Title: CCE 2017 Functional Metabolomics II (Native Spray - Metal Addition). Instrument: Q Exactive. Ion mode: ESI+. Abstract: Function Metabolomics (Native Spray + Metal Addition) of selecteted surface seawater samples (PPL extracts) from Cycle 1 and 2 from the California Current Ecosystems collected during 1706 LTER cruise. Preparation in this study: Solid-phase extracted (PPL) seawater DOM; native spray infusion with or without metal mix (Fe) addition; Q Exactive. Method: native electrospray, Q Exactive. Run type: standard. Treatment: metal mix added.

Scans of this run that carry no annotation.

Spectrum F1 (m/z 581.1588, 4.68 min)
215.121	157
245.078	95
247.093	55
291.083	999
293.099	43
312.053	21
323.055	619
563.145	39
581.159	416

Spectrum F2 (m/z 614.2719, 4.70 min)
78.004	58
78.010	53
78.015	29
78.019	43
78.023	46
159.952	27
237.032	32
311.990	42
312.034	101
312.075	76
312.104	55
414.157	124
496.161	77
614.272	999

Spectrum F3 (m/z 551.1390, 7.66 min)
265.988	83
283.999	124
291.038	61
303.038	24
319.015	694
337.025	301
435.044	72
460.094	39
506.082	999

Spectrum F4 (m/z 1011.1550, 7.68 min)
265.988	68
283.999	76
291.038	66
303.037	22
319.015	605
337.025	226
435.045	67
460.094	35
506.082	999

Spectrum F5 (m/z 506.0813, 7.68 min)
265.988	201
266.991	166
283.999	204
285.002	191
291.038	81
292.041	92
303.038	39
304.041	47
319.015	615
320.018	999
337.025	205
338.028	331
435.044	20
436.047	131
461.096	67

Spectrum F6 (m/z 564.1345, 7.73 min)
78.003	22
78.007	24
78.011	32
265.989	42
284.000	62
291.037	59
303.036	22
312.006	34
312.040	36
312.070	37
319.015	452
330.005	20
337.026	215
435.044	55
460.097	33
506.082	999

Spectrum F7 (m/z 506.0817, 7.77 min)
265.988	244
283.999	261
291.038	118
303.038	60
319.015	999
337.026	359
435.044	90
460.093	51
506.082	735

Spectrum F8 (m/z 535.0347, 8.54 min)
142.068	86
144.084	88
183.951	77
188.074	830
201.962	35
259.970	41
260.977	42
276.932	24
277.981	30
278.988	44
293.958	170
294.943	30
301.980	298
302.988	999
313.979	24
319.993	42
347.968	137
348.976	459
535.035	536

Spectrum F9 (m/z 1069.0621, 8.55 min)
78.018	34
78.022	46
78.026	31
142.069	65
144.084	78
188.074	870
192.037	24
293.957	188
301.980	292
302.989	527
311.970	30
312.051	33
312.083	50
312.113	50
319.989	64
347.968	102
348.976	343
535.035	999
537.025	28
585.973	27
1034.763	30

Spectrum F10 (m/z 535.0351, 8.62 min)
119.016	29
142.069	52
144.084	75
179.934	21
183.952	25
188.074	755
259.971	46
260.978	43
277.981	40
278.988	43
293.958	179
294.941	29
301.981	278
302.988	999
319.992	40
347.969	176
348.976	493
491.997	27
535.035	511

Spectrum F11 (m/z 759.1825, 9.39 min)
78.001	26
78.005	27
78.010	26
123.917	17
137.024	48
194.082	50
291.008	21
308.010	39
311.958	22
311.999	35
312.035	42
312.066	39
322.083	25
330.054	32
339.087	20
346.045	20
347.057	75
348.064	258
361.099	92
365.068	86
371.001	21
403.109	19
404.113	223
405.122	430
443.107	19
470.124	47
471.133	41
483.081	20
488.157	28
522.120	32
540.130	100
568.129	27
605.161	37
623.167	779
759.183	999

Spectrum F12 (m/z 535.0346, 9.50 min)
78.026	45
78.030	38
88.944	22
96.930	25
129.955	27
142.069	89
144.085	69
183.951	54
188.074	912
259.969	39
277.981	35
278.987	34
293.958	181
294.942	52
301.981	305
302.989	999
312.086	44
312.117	64
312.146	60
313.981	32
319.993	41
347.966	154
348.976	481
535.035	583

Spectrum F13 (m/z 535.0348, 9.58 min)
78.003	26
78.008	27
125.841	20
142.069	70
144.084	53
183.952	82
188.074	899
201.962	34
259.971	53
262.054	23
278.989	66
293.957	161
294.941	28
301.980	290
302.988	999
312.026	47
312.056	47
319.993	50
347.969	113
348.976	525
489.034	33
495.022	24
535.036	555

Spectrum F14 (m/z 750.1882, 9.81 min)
115.060	20
158.001	21
228.155	26
477.111	34
495.115	40
513.126	579
514.112	34
531.137	251
532.120	29
541.121	33
750.188	999

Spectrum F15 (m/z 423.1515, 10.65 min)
190.032	30
200.074	102
212.074	206
246.062	45
365.099	999

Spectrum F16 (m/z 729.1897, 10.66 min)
190.032	25
200.074	106
212.074	246
246.062	58
365.099	999

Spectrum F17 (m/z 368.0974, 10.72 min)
76.958	8
78.000	9
78.008	10
78.011	10
182.064	8
183.066	12
189.124	8
190.033	10
191.035	18
193.031	12
200.074	62
201.077	67
202.069	54
203.072	60
203.805	8
210.754	9
212.074	102
213.022	9
213.077	142
214.068	94
215.073	122
231.261	9
248.058	23
249.061	35
312.026	12
312.056	16
368.098	999

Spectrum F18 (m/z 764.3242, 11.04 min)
78.035	39
101.937	33
137.024	185
141.102	191
163.134	29
192.066	90
194.081	350
233.092	154
277.118	249
312.076	36
312.107	58
312.135	70
351.203	56
484.004	37
487.220	61
508.224	38
526.233	46
570.252	155
706.145	48
706.271	999

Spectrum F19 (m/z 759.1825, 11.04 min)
137.024	61
141.102	47
194.081	56
204.080	25
291.007	28
308.010	41
320.070	19
321.079	35
322.084	38
325.952	21
330.054	32
332.071	20
346.050	23
347.056	62
348.064	267
348.105	19
361.098	81
365.067	71
374.082	24
403.107	18
404.114	292
405.122	430
443.100	18
455.100	19
470.124	29
471.132	39
483.075	19
522.120	30
540.131	103
550.117	18
568.123	24
579.143	20
605.161	36
606.139	21
623.167	756
759.184	999

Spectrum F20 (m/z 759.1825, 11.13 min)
78.008	22
137.024	40
141.102	44
194.082	53
204.080	26
291.008	18
308.010	42
311.993	29
312.028	29
312.059	30
320.071	24
321.075	19
322.088	21
330.055	32
347.057	55
348.063	288
360.064	18
361.096	104
365.067	73
374.078	20
403.110	17
404.114	268
404.163	22
405.122	451
405.174	25
470.126	36
471.133	36
483.078	21
488.152	27
522.122	26
540.130	105
550.118	24
579.135	20
605.151	27
623.167	769
759.183	999

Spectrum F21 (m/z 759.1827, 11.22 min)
77.999	48
78.002	45
137.024	33
141.102	39
169.124	27
194.082	41
230.193	29
272.841	30
308.008	39
311.991	65
312.022	68
312.051	31
312.102	29
321.075	41
330.057	39
347.058	54
348.063	199
361.097	88
365.066	57
389.096	32
404.113	309
405.122	320
421.519	32
431.097	40
460.191	30
540.132	105
617.006	31
623.167	800
759.184	999

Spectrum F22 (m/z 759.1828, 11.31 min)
78.000	51
78.005	96
78.018	51
137.022	59
194.081	56
308.010	84
311.966	56
312.013	150
312.054	161
312.109	61
318.028	46
347.055	98
348.065	194
361.096	78
364.445	46
365.067	91
389.090	78
404.115	241
405.122	416
540.129	98
623.168	850
717.413	45
759.183	999

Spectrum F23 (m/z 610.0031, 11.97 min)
78.013	58
78.018	64
78.023	119
78.027	87
91.058	325
149.046	63
167.055	129
190.033	97
203.769	56
216.069	133
221.085	144
224.256	63
239.094	304
285.010	355
299.061	309
312.027	77
312.073	137
312.104	149
312.132	85
339.898	114
350.915	122
355.070	837
373.082	111
375.928	133
376.931	958
404.926	594
415.038	70
420.935	109
422.938	999
573.990	95
576.065	70
591.999	102
610.001	168

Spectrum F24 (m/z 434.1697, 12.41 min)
91.058	46
107.859	26
140.037	35
149.045	269
167.055	471
215.757	31
223.064	999
225.043	389
227.023	65
268.979	32
281.052	118
283.031	36
285.010	83
297.083	351
299.062	949
355.071	109
371.103	56

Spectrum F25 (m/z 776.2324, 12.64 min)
75.027	33
78.009	51
78.014	44
78.027	44
91.058	524
93.037	33
114.074	48
149.045	153
167.055	231
172.190	34
223.064	293
225.042	217
227.023	67
268.978	111
281.051	127
283.030	59
285.010	566
297.084	73
299.062	739
311.984	38
312.032	81
312.072	133
312.105	57
312.134	49
341.016	68
344.977	53
355.070	999
359.028	575
371.102	328
373.081	60
429.089	207
445.119	66
503.106	45

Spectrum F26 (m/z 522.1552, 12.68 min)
78.009	22
94.066	31
112.076	67
128.053	63
140.053	27
156.047	83
158.064	28
178.032	296
182.064	54
188.074	46
190.032	372
198.041	21
216.051	46
224.020	999
230.065	27
232.082	103
247.090	54
258.062	22
261.070	21
262.035	36
264.052	49
276.073	166
277.048	22
312.014	26
312.047	33
316.103	20
317.078	87
335.088	795
389.137	30
421.109	49
478.167	88
522.156	587

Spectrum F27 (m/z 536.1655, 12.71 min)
78.014	21
91.058	113
149.045	196
167.055	256
221.084	28
223.064	35
225.043	31
239.096	74
281.051	153
283.029	76
299.062	999
312.031	22
312.070	34
312.101	22
344.977	152
359.030	85
415.035	130
503.109	53

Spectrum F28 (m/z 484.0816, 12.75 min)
96.081	51
118.032	20
120.044	21
126.038	25
160.025	38
173.072	28
190.032	999
191.040	27
222.004	51
224.020	71
231.059	28
233.075	61
245.074	38
248.007	56
279.062	316
280.046	53
306.048	36
312.262	53
367.057	188
379.056	115
394.069	36
411.030	23
484.082	603

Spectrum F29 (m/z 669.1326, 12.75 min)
78.030	26
120.045	34
137.006	24
158.009	32
178.032	184
190.032	999
205.043	28
217.043	46
222.004	113
224.020	434
231.059	62
243.058	106
259.053	510
261.069	72
275.031	53
276.072	39
277.046	34
291.026	24
312.116	28
312.146	28
367.057	114
379.056	165
394.068	50
411.030	66
430.068	22
464.055	139
482.066	697
568.084	26
669.137	122

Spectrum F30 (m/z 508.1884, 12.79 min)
78.021	58
78.025	100
91.058	182
149.045	166
167.055	297
223.064	827
225.042	330
227.022	89
237.080	113
271.190	57
277.886	67
281.052	133
285.009	135
297.082	303
299.062	999
312.065	76
312.097	142
312.127	135
355.071	355
371.102	190
405.411	61
429.089	72

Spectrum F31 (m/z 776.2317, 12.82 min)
75.027	21
91.058	582
114.074	32
149.045	169
167.055	245
221.086	28
223.064	298
223.085	22
225.043	233
227.022	47
239.095	66
267.000	25
268.979	151
281.051	147
283.031	56
285.010	633
297.083	72
299.062	886
303.020	87
324.986	32
341.018	62
342.998	48
344.975	63
355.070	999
359.028	576
371.102	317
373.080	120
415.037	53
429.089	265
445.118	71
503.104	27

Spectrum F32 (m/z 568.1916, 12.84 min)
77.998	22
78.002	26
78.006	21
91.058	357
149.045	110
163.061	22
167.056	168
181.071	22
223.064	261
225.043	164
227.021	44
237.079	799
239.095	53
267.000	23
268.978	71
281.050	122
283.031	49
285.010	373
297.083	54
299.062	999
303.022	43
311.099	25
311.989	35
312.022	34
312.052	28
344.977	124
355.070	592
359.029	117
371.101	240
373.081	47
415.038	91
503.103	26

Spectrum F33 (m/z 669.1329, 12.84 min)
77.971	46
110.097	65
112.022	49
158.009	47
178.032	313
190.032	999
217.043	61
222.004	87
224.020	615
243.060	91
259.054	522
261.070	83
275.032	55
277.047	70
289.124	48
311.897	75
311.933	101
311.969	96
312.002	72
312.057	78
367.058	69
379.059	104
411.027	66
464.055	127
482.066	582
625.140	62
669.133	360

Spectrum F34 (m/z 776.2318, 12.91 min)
78.001	36
78.039	24
91.058	528
110.029	26
147.115	29
149.045	198
150.026	24
167.056	188
184.074	48
223.063	302
225.043	249
227.023	54
239.095	60
267.001	36
268.979	159
281.051	148
283.033	42
285.009	613
286.988	29
297.082	85
299.061	866
303.020	76
311.970	48
312.000	48
341.018	108
342.997	87
344.978	59
355.070	999
359.028	614
371.101	332
373.082	84
415.036	54
427.286	32
429.088	280
445.121	78
577.769	31

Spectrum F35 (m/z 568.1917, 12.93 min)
75.027	26
78.011	34
78.017	26
78.021	55
78.025	37
91.058	366
110.899	24
149.045	119
165.818	26
167.055	178
181.072	46
221.084	32
223.064	313
225.042	177
237.079	875
237.103	51
239.097	43
267.002	27
268.979	92
281.048	118
283.030	49
285.010	326
297.083	27
299.062	999
303.021	57
312.016	27
312.062	61
312.098	73
344.976	94
355.070	648
359.029	107
371.102	198
373.081	69
415.036	90
503.108	41

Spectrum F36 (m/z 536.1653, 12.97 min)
91.058	103
149.045	177
167.055	222
221.084	42
223.064	40
225.043	41
239.095	76
281.051	148
283.030	64
299.062	999
344.976	144
359.029	80
415.037	118
503.108	52

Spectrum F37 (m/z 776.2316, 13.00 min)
78.004	47
78.009	41
78.014	57
78.018	41
91.058	684
149.045	241
165.149	33
167.055	211
184.073	77
223.064	386
225.042	256
239.096	50
268.979	171
281.051	140
283.031	47
285.009	610
285.242	54
297.082	78
299.062	859
303.021	64
312.015	90
312.051	102
312.086	96
341.019	81
342.999	69
355.070	999
359.028	524
371.102	396
373.082	46
415.039	70
429.088	373
445.121	69
449.738	38
492.786	40

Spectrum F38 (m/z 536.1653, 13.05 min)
91.058	102
149.045	196
167.055	246
221.084	34
223.064	42
225.043	50
239.095	75
281.051	160
283.030	66
299.062	999
344.976	145
359.028	79
415.037	124
503.107	49

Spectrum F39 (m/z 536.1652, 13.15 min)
91.058	106
149.045	195
167.055	243
221.084	36
223.064	44
225.043	46
239.095	72
281.051	154
283.030	65
299.061	999
344.976	147
359.028	78
415.036	128
503.107	54

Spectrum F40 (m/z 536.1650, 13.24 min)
91.058	110
149.045	191
167.055	244
221.084	37
223.063	46
225.043	45
239.095	78
281.051	168
283.030	64
299.061	999
344.976	153
359.028	92
415.036	129
503.107	57
